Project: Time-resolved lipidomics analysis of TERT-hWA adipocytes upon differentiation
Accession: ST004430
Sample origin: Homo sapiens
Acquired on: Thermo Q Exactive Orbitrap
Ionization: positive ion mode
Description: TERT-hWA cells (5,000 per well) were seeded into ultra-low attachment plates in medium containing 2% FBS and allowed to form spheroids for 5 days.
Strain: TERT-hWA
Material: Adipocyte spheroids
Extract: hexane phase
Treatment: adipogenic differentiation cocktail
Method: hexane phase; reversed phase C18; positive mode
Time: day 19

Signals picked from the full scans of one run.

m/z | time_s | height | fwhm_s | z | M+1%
483.866 | 1612 | 4.9e4 | 32 | - | -
293.197 | 1615 | 1.4e5 | 1223 | - | -
432.281 | 1618 | 4.4e4 | 45 | - | -
420.320 | 1620 | 1.9e5 | 535 | - | -
356.279 | 1620 | 1.2e5 | 718 | - | -
388.859 | 1620 | 8.7e4 | 329 | - | -
332.897 | 1620 | 7.4e4 | 410 | - | -
311.220 | 1620 | 5.8e4 | 392 | - | -
389.254 | 1620 | 4.6e4 | 24 | - | -
700.256 | 1623 | 1.1e5 | 786 | 1 | 43
268.199 | 1623 | 5.9e4 | 322 | - | -
567.574 | 1623 | 5.6e4 | 64 | - | -
279.194 | 1623 | 4.5e4 | 50 | - | -
385.184 | 1623 | 4.5e4 | 29 | - | -
590.552 | 1623 | 4.4e4 | 24 | - | -
351.912 | 1626 | 1.8e5 | 175 | - | -
665.461 | 1626 | 8.5e4 | 659 | - | -
263.685 | 1626 | 8.5e4 | 122 | - | -
824.770 | 1626 | 5.7e4 | 96 | - | -
281.211 | 1626 | 5.2e4 | 98 | - | -
553.199 | 1626 | 4.9e4 | 32 | - | -
257.211 | 1626 | 4.9e4 | 37 | - | -
279.232 | 1628 | 1.6e5 | 877 | - | -
319.225 | 1628 | 1.4e5 | 716 | - | -
256.264 | 1628 | 1.4e5 | 1062 | - | -
363.172 | 1628 | 1.3e5 | 718 | - | -
469.394 | 1628 | 8.6e4 | 1073 | - | -
285.298 | 1628 | 6.9e4 | 665 | - | -
516.427 | 1628 | 6.9e4 | 429 | - | -
415.878 | 1628 | 5.9e4 | 88 | - | -
377.269 | 1628 | 5.2e4 | 16 | - | -
252.051 | 1628 | 4.6e4 | 27 | - | -
445.971 | 1631 | 1.5e5 | 135 | - | -
403.233 | 1631 | 1.2e5 | 992 | - | -
252.998 | 1631 | 1.2e5 | 651 | - | -
283.152 | 1631 | 9.2e4 | 643 | - | -
453.398 | 1631 | 8.5e4 | 1057 | - | -
504.348 | 1631 | 8.0e4 | 220 | - | -
434.781 | 1631 | 6.7e4 | 263 | - | -
298.246 | 1631 | 6.3e4 | 498 | - | -
389.346 | 1631 | 6.0e4 | 204 | - | -
368.265 | 1631 | 5.4e4 | 40 | - | -
454.293 | 1631 | 4.1e4 | 16 | - | -
475.415 | 1634 | 2.0e5 | 423 | - | -
385.776 | 1634 | 8.3e4 | 745 | - | -
371.163 | 1634 | 7.9e4 | 410 | - | -
594.602 | 1634 | 6.9e4 | 320 | - | -
264.853 | 1634 | 5.7e4 | 284 | - | -
500.244 | 1634 | 5.5e4 | 77 | - | -
415.317 | 1634 | 5.0e4 | 64 | - | -
483.409 | 1636 | 1.5e5 | 1156 | - | -
370.129 | 1636 | 1.2e5 | 670 | - | -
257.191 | 1636 | 1.0e5 | 428 | - | -
263.082 | 1636 | 8.1e4 | 748 | - | -
284.267 | 1636 | 7.8e4 | 1161 | - | -
256.821 | 1636 | 5.9e4 | 138 | - | -
270.279 | 1639 | 1.2e5 | 1113 | - | -
400.234 | 1639 | 8.3e4 | 625 | - | -
772.275 | 1639 | 7.9e4 | 769 | - | -
638.657 | 1639 | 6.5e4 | 517 | - | -
485.360 | 1639 | 6.2e4 | 74 | - | -
379.253 | 1639 | 4.9e4 | 27 | - | -
751.563 | 1639 | 4.7e4 | 32 | - | -
702.537 | 1639 | 4.5e4 | 64 | - | -
527.366 | 1642 | 1.7e5 | 230 | 2 | 34
256.851 | 1642 | 1.4e5 | 215 | - | -
493.409 | 1642 | 1.3e5 | 724 | - | -
277.216 | 1642 | 4.6e4 | 42 | - | -
371.102 | 1642 | 4.6e4 | 24 | - | -
291.194 | 1642 | 4.6e4 | 90 | - | -
374.327 | 1642 | 4.5e4 | 34 | - | -
280.176 | 1642 | 4.1e4 | 19 | - | -
262.913 | 1644 | 2.4e5 | 368 | - | -
272.186 | 1644 | 1.5e5 | 923 | - | -
305.253 | 1644 | 1.5e5 | 405 | - | -
363.253 | 1644 | 1.4e5 | 643 | - | -
538.165 | 1644 | 1.2e5 | 667 | 1 | 37
666.688 | 1644 | 5.9e4 | 170 | - | -
269.248 | 1647 | 1.6e5 | 726 | - | -
285.965 | 1647 | 8.5e4 | 450 | - | -
329.158 | 1647 | 8.1e4 | 605 | - | -
504.849 | 1647 | 6.3e4 | 220 | - | -
341.094 | 1647 | 5.0e4 | 40 | - | -
445.637 | 1649 | 1.6e5 | 159 | - | -
315.253 | 1649 | 1.3e5 | 737 | - | -
272.149 | 1649 | 1.2e5 | 713 | - | -
336.568 | 1649 | 1.1e5 | 236 | - | -
303.290 | 1649 | 7.1e4 | 667 | - | -
493.445 | 1649 | 6.4e4 | 114 | - | -
850.786 | 1649 | 5.4e4 | 98 | - | -
668.453 | 1649 | 5.4e4 | 42 | - | -
274.189 | 1649 | 5.2e4 | 186 | - | -
300.217 | 1649 | 5.1e4 | 53 | - | -
391.258 | 1649 | 4.4e4 | 143 | - | -
430.390 | 1649 | 4.4e4 | 34 | - | -
553.198 | 1649 | 4.1e4 | 24 | - | -
253.180 | 1652 | 1.4e5 | 726 | - | -
277.142 | 1652 | 9.0e4 | 429 | - | -
386.919 | 1652 | 7.9e4 | 313 | - | -
446.305 | 1652 | 6.4e4 | 135 | - | -
316.212 | 1652 | 5.5e4 | 127 | - | -
251.000 | 1655 | 1.7e5 | 699 | - | -
433.332 | 1655 | 1.4e5 | 490 | - | -
265.180 | 1655 | 1.0e5 | 732 | - | -
283.840 | 1655 | 7.9e4 | 154 | - | -
405.849 | 1655 | 7.8e4 | 193 | - | -
264.910 | 1655 | 7.7e4 | 368 | - | -
305.172 | 1655 | 5.0e4 | 130 | - | -
384.347 | 1655 | 4.9e4 | 348 | - | -
284.222 | 1655 | 4.5e4 | 48 | - | -
251.201 | 1657 | 1.5e5 | 724 | - | -
352.248 | 1657 | 1.3e5 | 657 | - | -
366.264 | 1657 | 9.8e4 | 444 | - | -
357.147 | 1657 | 8.3e4 | 463 | - | -
460.306 | 1657 | 7.9e4 | 394 | - | -
419.352 | 1657 | 6.0e4 | 188 | - | -
338.342 | 1657 | 5.7e4 | 151 | - | -
286.202 | 1657 | 5.7e4 | 270 | - | -
330.170 | 1657 | 5.4e4 | 133 | - | -
754.339 | 1657 | 5.3e4 | 127 | - | -
548.376 | 1660 | 9.2e4 | 180 | 2 | 77
667.951 | 1660 | 6.3e4 | 119 | - | -
258.170 | 1660 | 5.6e4 | 332 | - | -
330.009 | 1663 | 2.2e5 | 716 | - | -
264.254 | 1663 | 1.7e5 | 721 | - | -
314.196 | 1663 | 1.4e5 | 721 | - | -
380.280 | 1663 | 1.2e5 | 519 | - | -
318.191 | 1663 | 9.2e4 | 514 | - | -
531.478 | 1663 | 8.9e4 | 426 | - | -
476.419 | 1663 | 7.7e4 | 302 | - | -
646.460 | 1663 | 6.8e4 | 519 | - | -
422.290 | 1663 | 6.2e4 | 307 | - | -
263.936 | 1663 | 6.2e4 | 50 | - | -
585.450 | 1663 | 5.9e4 | 415 | - | -
363.231 | 1663 | 5.4e4 | 79 | - | -
252.051 | 1663 | 5.0e4 | 90 | - | -
295.263 | 1663 | 4.9e4 | 90 | - | -
498.401 | 1663 | 4.8e4 | 56 | - | -
289.274 | 1665 | 2.0e5 | 721 | - | -
347.890 | 1665 | 1.1e5 | 233 | - | -
359.859 | 1665 | 8.2e4 | 633 | - | -
366.253 | 1665 | 8.0e4 | 212 | - | -
330.301 | 1665 | 7.6e4 | 540 | - | -
513.372 | 1665 | 6.5e4 | 576 | - | -
297.279 | 1665 | 5.6e4 | 212 | - | -
271.190 | 1665 | 5.5e4 | 11 | - | -
468.873 | 1665 | 4.3e4 | 16 | - | -
470.333 | 1665 | 4.0e4 | 27 | - | -
330.900 | 1668 | 1.9e5 | 455 | - | -
289.932 | 1668 | 1.7e5 | 241 | - | -
302.196 | 1668 | 1.6e5 | 740 | - | -
332.207 | 1668 | 9.7e4 | 487 | - | -
479.394 | 1668 | 7.9e4 | 710 | - | -
262.165 | 1668 | 6.3e4 | 799 | - | -
380.827 | 1668 | 6.0e4 | 125 | - | -
390.856 | 1668 | 5.7e4 | 178 | - | -
353.230 | 1668 | 5.0e4 | 32 | - | -
444.878 | 1668 | 4.9e4 | 74 | - | -
320.872 | 1671 | 1.2e5 | 244 | - | -
322.869 | 1671 | 8.7e4 | 228 | - | -
281.843 | 1671 | 7.6e4 | 215 | - | -
615.488 | 1671 | 6.7e4 | 699 | - | -
378.831 | 1671 | 6.4e4 | 135 | - | -
538.145 | 1673 | 4.8e4 | 40 | - | -
254.824 | 1673 | 4.7e4 | 34 | - | -
343.174 | 1673 | 4.5e4 | 45 | - | -
406.786 | 1676 | 6.8e4 | 368 | - | -
274.165 | 1676 | 6.4e4 | 670 | - | -
416.374 | 1676 | 5.3e4 | 183 | - | -
282.279 | 1676 | 4.3e4 | 29 | - | -
568.325 | 1679 | 4.2e4 | 24 | - | -
269.174 | 1681 | 9.1e4 | 891 | - | -
260.150 | 1681 | 6.2e4 | 79 | - | -
567.574 | 1681 | 4.1e4 | 21 | - | -
414.313 | 1684 | 1.7e5 | 726 | - | -
492.442 | 1684 | 1.7e5 | 339 | - | -
260.186 | 1684 | 1.6e5 | 721 | - | -
294.155 | 1684 | 1.4e5 | 997 | - | -
326.269 | 1684 | 7.2e4 | 511 | - | -
278.269 | 1684 | 5.5e4 | 390 | - | -
458.844 | 1684 | 5.2e4 | 74 | - | -
668.453 | 1684 | 5.0e4 | 19 | - | -
774.274 | 1684 | 3.7e4 | 16 | - | -
285.243 | 1687 | 7.8e4 | 992 | - | -
478.390 | 1689 | 2.2e5 | 724 | - | -
255.159 | 1689 | 2.0e5 | 659 | - | -
344.105 | 1689 | 7.9e4 | 1207 | - | -
551.515 | 1689 | 5.3e4 | 103 | - | -
428.199 | 1692 | 1.1e5 | 788 | - | -
337.235 | 1692 | 9.2e4 | 643 | - | -
456.847 | 1692 | 7.8e4 | 436 | - | -
349.237 | 1692 | 5.4e4 | 249 | - | -
392.796 | 1692 | 4.4e4 | 26 | - | -
307.189 | 1692 | 4.1e4 | 32 | - | -
308.207 | 1694 | 6.3e4 | 406 | - | -
304.176 | 1694 | 6.0e4 | 238 | - | -
266.850 | 1694 | 5.3e4 | 185 | - | -
362.227 | 1694 | 5.3e4 | 175 | - | -
286.274 | 1694 | 4.2e4 | 24 | - | -
365.919 | 1697 | 1.1e5 | 212 | - | -
